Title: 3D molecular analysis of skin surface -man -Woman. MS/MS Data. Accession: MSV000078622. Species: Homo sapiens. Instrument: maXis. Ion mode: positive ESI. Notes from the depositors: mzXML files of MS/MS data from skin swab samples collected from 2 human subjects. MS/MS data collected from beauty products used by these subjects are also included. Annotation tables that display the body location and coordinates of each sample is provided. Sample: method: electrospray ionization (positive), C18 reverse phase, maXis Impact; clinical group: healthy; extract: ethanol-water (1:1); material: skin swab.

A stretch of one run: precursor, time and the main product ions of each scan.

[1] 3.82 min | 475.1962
124.0816|50%
133.0876|66%
155.0979|45%
157.0892|41%
177.1094|50%
189.1110|64%
199.1207|100%
203.0541|45%
210.1092|49%
221.1346|96%
243.1554|46%
276.1265|45%
279.8388|57%
287.1726|49%
307.1464|42%
311.9917|39%
324.3353|62%
337.9930|50%
347.0927|45%
372.0673|43%
385.2197|47%
415.2492|41%
419.2201|48%
441.2078|49%
446.2502|41%
451.2239|41%
456.1275|50%
461.9638|43%

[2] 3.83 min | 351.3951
139.8886|21%
166.0877|18%
172.0067|19%
175.0735|19%
181.1277|19%
183.1061|19%
187.0180|19%
191.1055|19%
209.0719|24%
214.1781|18%
218.1774|24%
227.1196|18%
239.2821|24%
249.1481|19%
251.8438|19%
260.0662|22%
261.1584|19%
277.1424|20%
287.0915|20%
313.1732|20%
314.1286|18%
321.0789|20%
330.1808|18%
333.1015|26%
336.3743|19%
348.8074|22%
349.1656|21%
349.1952|100%

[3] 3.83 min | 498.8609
173.0940|46%
177.1119|43%
191.0119|63%
199.1193|59%
210.1121|48%
221.1348|69%
232.1248|54%
243.1574|59%
249.9150|41%
252.1755|49%
254.1415|56%
265.1674|44%
271.1693|55%
276.1529|51%
278.0574|44%
287.1714|43%
300.1942|51%
313.1490|51%
407.1150|47%
416.6573|56%
441.1450|91%
442.1559|100%
443.2790|52%
463.1491|43%
479.2900|44%
491.2723|41%
496.9428|50%
497.3136|48%

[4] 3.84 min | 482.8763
80.9143|45%
117.0602|46%
177.1119|96%
211.1430|35%
221.1411|46%
223.0478|41%
251.8059|46%
254.0749|31%
265.0993|31%
270.0793|31%
275.1651|37%
281.1317|39%
284.0853|44%
309.2072|37%
335.1783|31%
375.2096|44%
377.1083|36%
381.1415|35%
394.1121|42%
421.2513|32%
425.1974|34%
441.1484|100%
442.1611|81%
469.2757|41%
481.1782|37%
481.2305|46%
481.2604|37%
481.2749|32%

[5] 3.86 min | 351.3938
123.0773|42%
156.9569|69%
177.0959|51%
194.1154|40%
211.0620|42%
218.1743|47%
218.9627|28%
219.0834|60%
220.0741|62%
227.0776|58%
233.1444|50%
242.9959|47%
260.9911|44%
269.9582|63%
273.1552|28%
277.1357|38%
309.0601|47%
310.2155|49%
317.1687|45%
319.0994|51%
331.2228|44%
333.2393|44%
335.1600|49%
335.2365|32%
336.1005|55%
349.1577|99%
349.1910|100%
349.2347|63%

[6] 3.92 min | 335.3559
119.0558|100%
132.9451|80%
207.1376|92%
217.0914|95%
219.0277|20%
238.1631|53%
250.1543|54%
251.8882|49%
268.1080|73%
276.9207|15%
290.0798|80%
290.2594|14%
291.8583|63%
299.0578|85%
319.7932|44%
322.2960|54%
333.1594|75%
333.1961|53%

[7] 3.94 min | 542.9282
102.0652|48%
104.0000|59%
130.0474|46%
131.0705|46%
133.0828|55%
146.0888|54%
166.0904|61%
168.1146|63%
177.1083|45%
199.1237|67%
221.1376|100%
235.0809|58%
235.8106|48%
276.1629|58%
331.7086|45%
332.9492|55%
359.0493|44%
360.1435|47%
390.2073|62%
416.1662|48%
429.1498|47%
451.3170|55%
462.6527|44%
498.5026|48%
511.9466|61%
514.9811|81%
527.2313|47%
541.0035|67%

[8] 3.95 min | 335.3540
80.8697|11%
134.9972|29%
167.0799|80%
174.9604|98%
174.9841|67%
177.1332|58%
183.0933|40%
195.1066|80%
207.0632|87%
207.9058|91%
216.1204|76%
231.9734|49%
237.8623|89%
239.0514|82%
244.9854|76%
261.1521|64%
273.9091|56%
292.1949|24%
295.1137|62%
317.1726|49%
319.1779|69%
320.1919|100%
320.3129|75%
333.1206|73%
333.1925|60%

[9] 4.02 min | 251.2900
138.9957|54%
151.0043|46%
175.0050|57%
175.0235|33%
179.0715|35%
193.0883|100%
232.0884|21%
236.0886|44%
249.1457|52%

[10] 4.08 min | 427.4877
78.0373|64%
127.0693|71%
135.1173|88%
151.0703|63%
168.1041|100%
177.1092|98%
186.9390|76%
192.9472|86%
198.0215|61%
208.0605|61%
232.0913|71%
269.7392|92%
287.8504|78%
289.0840|68%
312.0230|61%
315.0778|63%
319.1882|71%
344.2217|64%
358.1144|73%
375.4484|68%
377.1197|69%
381.2267|90%
389.1896|68%
409.2534|81%
413.2037|75%
419.1017|71%
425.2127|88%
425.2474|73%

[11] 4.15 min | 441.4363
133.0826|68%
178.1115|42%
181.1222|62%
209.0518|52%
219.1364|48%
221.1321|61%
228.1913|41%
237.1689|63%
251.0958|45%
267.1213|55%
279.1532|41%
285.1795|51%
303.1246|45%
303.3290|34%
305.8606|59%
321.9741|68%
343.9632|41%
349.1119|70%
365.1599|65%
377.2973|61%
379.2323|49%
391.1664|46%
421.9496|51%
425.1971|58%
425.2997|39%
439.2576|58%
439.4036|39%
439.4453|100%

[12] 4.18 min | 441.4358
104.0548|58%
115.1094|67%
125.0900|59%
131.0842|44%
145.0972|70%
197.0820|100%
217.0063|34%
238.9868|78%
245.1442|70%
262.1143|73%
271.0843|95%
273.9749|47%
356.0317|38%
374.7281|42%
376.2163|41%
379.2250|72%
383.2578|56%
394.0687|78%
395.2111|47%
397.0407|80%
402.1719|42%
411.2326|84%
414.4427|47%
421.2229|48%
423.1404|58%
424.3569|83%
428.6964|70%
439.2213|50%

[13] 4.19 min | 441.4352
177.1145|71%
195.0369|64%
209.0462|48%
214.0645|53%
237.0863|36%
257.1447|62%
276.0734|64%
279.9951|62%
295.0211|86%
303.0935|79%
307.1846|22%
387.1402|66%
388.1658|66%
388.3461|57%
398.0641|50%
399.1923|57%
401.2464|33%
407.2955|29%
422.2483|72%
425.2999|50%
427.2102|59%
436.7800|100%
439.1875|79%

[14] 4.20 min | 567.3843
102.0671|24%
155.1003|26%
177.1115|35%
191.0806|25%
208.1323|31%
221.1388|100%
254.2081|35%
265.1600|28%
265.2094|27%
293.1682|26%
301.1809|26%
325.1562|24%
331.1396|24%
375.2172|24%
388.4638|27%
432.9166|27%
437.6746|27%
455.1936|40%
523.5776|32%
527.5645|30%
548.2801|31%
550.3087|28%
560.8472|27%
565.0851|27%
565.2173|36%
565.3717|31%
565.8228|33%
567.3928|30%

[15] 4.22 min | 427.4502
90.1033|94%
143.0695|71%
163.1061|48%
177.1119|54%
194.1599|62%
209.1096|59%
219.1012|73%
222.9023|79%
243.1140|56%
259.1077|54%
267.1248|90%
269.1090|63%
295.1101|51%
310.9381|100%
345.1196|56%
351.1153|84%
366.1039|81%
378.2762|59%
381.1143|59%
385.2274|46%
392.0922|84%
395.2387|65%
404.2174|65%
408.1595|48%
411.2083|87%
425.1565|44%
425.2118|46%
425.2871|73%

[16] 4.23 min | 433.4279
131.0454|52%
134.1016|66%
151.0753|51%
167.0662|52%
173.0809|51%
177.1093|52%
181.0527|74%
183.1121|55%
199.0899|60%
227.1557|55%
237.1538|52%
261.1043|73%
315.1628|45%
325.1061|67%
329.7476|60%
336.7868|55%
341.0654|55%
344.9681|63%
357.0273|71%
362.2535|63%
367.1249|47%
372.1479|51%
379.9305|60%
407.1752|60%
413.2171|100%
414.2563|71%
424.6971|47%
431.1925|52%

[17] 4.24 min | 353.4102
133.0024|55%
139.0004|52%
143.0456|47%
153.0479|63%
157.0841|32%
181.1196|38%
183.0474|31%
209.1095|13%
223.1667|43%
235.1662|35%
249.1574|43%
250.0061|31%
266.0688|43%
267.1150|36%
276.9072|25%
285.1830|36%
297.8612|14%
317.1794|57%
326.0215|31%
335.2110|40%
335.8635|43%
349.3389|51%
351.1650|44%
351.2151|100%
351.2643|36%
351.6635|40%

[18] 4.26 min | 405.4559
108.0937|7%
143.1028|8%
149.0618|8%
171.0991|16%
181.0420|8%
202.9548|10%
208.0692|8%
217.1453|23%
227.1276|8%
245.1370|17%
260.2491|9%
271.0189|11%
277.1060|9%
283.0299|9%
307.9943|12%
315.2016|9%
325.2639|8%
332.1688|10%
335.2184|8%
342.1208|8%
353.2101|8%
369.2166|12%
375.8882|8%
378.1020|9%
387.2365|100%
388.2344|19%
389.2365|16%
403.2379|9%

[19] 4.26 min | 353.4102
91.0520|79%
150.9310|86%
167.2050|10%
189.0453|81%
196.0720|53%
219.1365|71%
235.1357|77%
245.0070|79%
258.2755|10%
260.9044|40%
263.8793|97%
277.1788|60%
297.1303|45%
307.1916|42%
310.6890|81%
346.0369|53%
347.2520|63%
351.2084|100%

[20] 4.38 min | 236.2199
105.0353|85%
125.0920|48%
131.0024|83%
143.1098|80%
145.0971|77%
160.1312|82%
179.0581|93%
187.0532|68%
193.9518|48%
200.1130|67%
201.0147|100%
203.7690|95%
209.0374|75%
217.1087|55%
218.1213|25%
219.0156|75%
220.0770|68%
221.0256|17%
227.0475|60%
234.1480|73%

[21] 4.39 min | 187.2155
104.9518|44%
105.0354|70%
114.9493|52%
115.1072|58%
116.9698|34%
125.9829|52%
127.0941|79%
128.9469|52%
144.9175|53%
145.1033|75%
145.9229|71%
147.9634|69%
148.0699|77%
148.9720|47%
157.0717|100%
158.0933|64%
163.9355|44%
165.8083|41%
169.0834|51%
169.1231|97%
174.0876|53%
177.1807|71%
185.1107|56%

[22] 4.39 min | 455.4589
133.0859|52%
135.0040|40%
137.0555|60%
146.1032|50%
153.0972|48%
161.0996|46%
177.1081|100%
207.7909|53%
238.1231|57%
239.1247|49%
268.9915|38%
275.0330|41%
283.1939|45%
320.9933|41%
348.0534|41%
355.1086|55%
360.8460|48%
364.8979|47%
367.1706|40%
392.2458|43%
409.1288|40%
427.3008|50%
438.3035|42%
453.1963|40%
453.2416|41%
453.2818|54%
453.5175|74%
453.8227|64%

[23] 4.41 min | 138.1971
121.0877|43%
136.0394|22%
136.1129|100%

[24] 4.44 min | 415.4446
109.0973|53%
135.0063|57%
153.0529|67%
163.0680|50%
171.0984|29%
209.0491|58%
223.1578|41%
227.1290|53%
228.1524|39%
233.0199|50%
239.1436|50%
242.0355|21%
253.1401|37%
264.0345|55%
268.1795|43%
277.0861|58%
279.0869|42%
280.0717|61%
298.0777|42%
308.2108|62%
324.0665|37%
330.7849|34%
341.1279|45%
364.1040|49%
375.2520|78%
387.2021|33%
388.1846|57%
397.2210|100%

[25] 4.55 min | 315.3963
129.9589|70%
130.9999|81%
156.9521|100%
157.1166|98%
175.0920|58%
214.0938|91%
221.0554|45%
233.1415|87%
235.2060|62%
247.0201|74%
254.0179|57%
257.0906|57%
275.1024|83%
278.2467|87%
279.2400|62%
299.1747|79%
306.1324|89%
313.1547|83%
313.2160|64%
313.2653|30%

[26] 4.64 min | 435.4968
112.9675|73%
135.0086|78%
168.0990|70%
185.7819|73%
190.9954|48%
233.2933|54%
236.9821|49%
245.7799|70%
258.1507|71%
267.1474|52%
291.8750|100%
298.8269|67%
317.1758|71%
330.1084|84%
335.1490|94%
343.1925|48%
349.0005|59%
353.0117|54%
354.1529|46%
363.2045|40%
376.0269|62%
377.1352|60%
392.1393|75%
392.8567|51%
419.3583|75%
433.1323|56%
433.2027|87%
433.2734|65%

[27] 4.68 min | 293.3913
103.0545|54%
109.0620|98%
112.9591|100%
135.0734|79%
142.1214|96%
143.0528|73%
160.1338|83%
165.0661|69%
205.0066|48%
208.0692|46%
209.1095|25%
211.0734|75%
251.2126|69%
255.2657|85%
261.1808|77%
273.2142|77%
275.1914|56%
280.9716|50%
283.0801|79%
291.1345|85%
291.1956|77%
291.2262|60%

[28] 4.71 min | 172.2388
92.0783|70%
114.9664|58%
120.1045|81%
122.0882|100%
130.0042|72%
132.0038|56%
141.8819|94%
168.1352|19%

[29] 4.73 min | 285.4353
133.0873|32%
136.0882|23%
139.1108|39%
150.1327|33%
152.0061|25%
156.0560|29%
177.0114|23%
185.0830|36%
196.8363|36%
199.9866|33%
200.8542|30%
201.9046|24%
203.1420|22%
206.0022|21%
210.1900|25%
219.1337|16%
232.0945|27%
240.1972|25%
240.2324|100%
241.2338|56%
242.2306|12%
265.1448|37%
267.2843|38%
273.0995|22%

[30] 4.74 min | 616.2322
188.1027|67%
199.1012|57%
221.1353|93%
243.1482|72%
275.2048|75%
284.9346|62%
291.1177|67%
309.8549|78%
339.8649|74%
349.1904|65%
353.1978|61%
362.7234|68%
365.2973|68%
373.1428|61%
435.1974|62%
438.0912|71%
466.0013|83%
478.9504|61%
503.2987|58%
504.8083|100%
579.6731|64%
581.3127|72%
596.3821|58%
601.3879|71%
604.8427|78%
605.3126|58%
614.0333|81%
614.3046|60%
